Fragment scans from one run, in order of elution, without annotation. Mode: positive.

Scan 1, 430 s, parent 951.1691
strong (>30%): 99.0750 101.0916 117.0867 157.0987 175.1324 177.1200 186.1227 215.1428 233.1736 244.1640 273.1868 281.2509 291.2210 302.2092 331.2302 360.2531 389.2736 447.2975 505.3321 563.3799 621.4137 679.4611 737.5046 853.5844 920.6585 921.1467 921.6581
medium (5-30%): 534.3726

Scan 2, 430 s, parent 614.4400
strong (>30%): 283.2634
medium (5-30%): 99.0783 108.0824 117.0873 137.1050 166.1271 175.1325 186.1241 195.1485 195.8063 233.1754 244.1605 447.2895 505.3263 614.4396
weak (<5%): 157.1199 215.1506 262.1944 273.1854 285.2645 291.2083

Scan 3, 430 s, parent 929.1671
strong (>30%): 563.3753 621.4198 929.1649
medium (5-30%): 117.0858 157.1022 175.1341 186.1204 215.1426 273.1847 281.2495 291.2206 302.2063 309.2833 331.2277 389.2533 447.3082 461.3363 505.3340 561.3641 622.4172 677.4382 679.4634 737.5070 738.5007 795.5398 920.6583 925.6972 927.1948

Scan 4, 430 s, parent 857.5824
strong (>30%): 255.2325 857.5862
medium (5-30%): 108.0809 117.0883 166.1253 256.2373 283.2599 284.2702 309.2878 853.6644 854.6625 855.1025 855.6109
weak (<5%): 89.0546 133.0803 175.1321 214.1627 215.1743 221.0900 229.8007 232.1341 289.2000 311.2793 373.2932 431.2520 494.3254 854.5939 854.7122

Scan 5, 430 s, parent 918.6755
strong (>30%): 99.0774 101.0924 115.0718 117.0878 157.1026 157.1190 175.1324 186.1236 206.1383 215.1453 233.1732 235.1584 244.1661 273.1876 302.2075 331.2299 360.2511 389.2518 447.2920 505.3353 563.3776 621.4152 679.4606 737.5025 795.5462 853.5865 915.1195
medium (5-30%): 159.1359

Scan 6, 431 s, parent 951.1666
strong (>30%): 101.0937 117.0884 157.1026 175.1321 186.1232 215.1418 233.1753 244.1656 273.1884 281.2490 291.2180 302.2094 302.7109 311.2102 331.2278 360.2486 389.2668 418.2958 447.2957 505.3466 563.3918 621.4243 679.4580 737.5053 795.5424 920.6462 921.1541 921.6494

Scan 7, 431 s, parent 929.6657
strong (>30%): 621.4161 929.6636
medium (5-30%): 87.0403 101.0900 115.0732 157.1204 175.1330 186.1234 215.1377 244.1689 281.2499 309.2823 331.2124 389.2586 447.2912 505.3359 506.3292 563.3765 677.4523 679.4620 737.5085 795.5452 853.5789 911.6274 923.8010 926.6944 927.1768 927.6876

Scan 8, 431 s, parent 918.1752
strong (>30%): 99.0764 101.0921 115.0719 117.0874 157.1020 157.1209 175.1333 186.1236 206.1392 215.1452 233.1740 244.1649 273.1871 291.2172 302.2086 331.2283 389.2592 447.2999 505.3386 563.3790 621.4219 679.4589 737.5036 795.5428 853.5841 911.6257 914.6243 915.1263

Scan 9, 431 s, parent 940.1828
strong (>30%): 117.0865 159.1380 175.1331 233.1741 281.2492 291.2189 936.6348 937.1375 937.6280
medium (5-30%): 87.0392 99.0770 101.0933 115.0723 133.0811 137.1027 157.1172 166.1263 204.1519 262.1973 282.2489 300.7209 319.6772 349.2560 367.2708 425.3116 445.3235 938.1315 938.6356

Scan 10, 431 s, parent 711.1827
strong (>30%): 707.5774 708.5828 709.5861
medium (5-30%): 99.0781 108.0824 117.0873 157.1238 166.1273 175.1311 186.1210 195.1465 215.1473 233.1725 253.8472 262.1942 264.1801 291.2135 295.2652 407.3090 505.3371 679.4492 708.4998 709.4924 709.6440
weak (<5%): 281.2488 302.2076 307.2609 561.3607

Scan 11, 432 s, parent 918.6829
strong (>30%): 117.0871 157.1224 175.1317 186.1233 215.1445 233.1738 235.1590 244.1654 273.1867 302.2079 331.2282 389.2550 447.2953 505.3406 563.3787 621.4196 679.4598 737.5026 795.5467 853.5862
medium (5-30%): 99.0770 101.0910 159.1372 302.7105 360.2497 738.5046 911.6245 914.6221

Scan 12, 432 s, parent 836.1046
strong (>30%): 255.2310 283.2623
medium (5-30%): 89.0556 115.0727 117.0908 127.0746 133.0829 138.0880 173.0795 212.1406 221.1362 256.2406 284.2690 298.2520 311.3274 362.7819 395.3864 506.3588 634.0801 649.8130 679.4846 803.0927 832.6351 833.1037 833.1816 833.6032 834.0955 834.5975

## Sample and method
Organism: Homo sapiens
Mass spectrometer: maXis
Clinical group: healthy
Material: skin
Study: DrugMetabolism
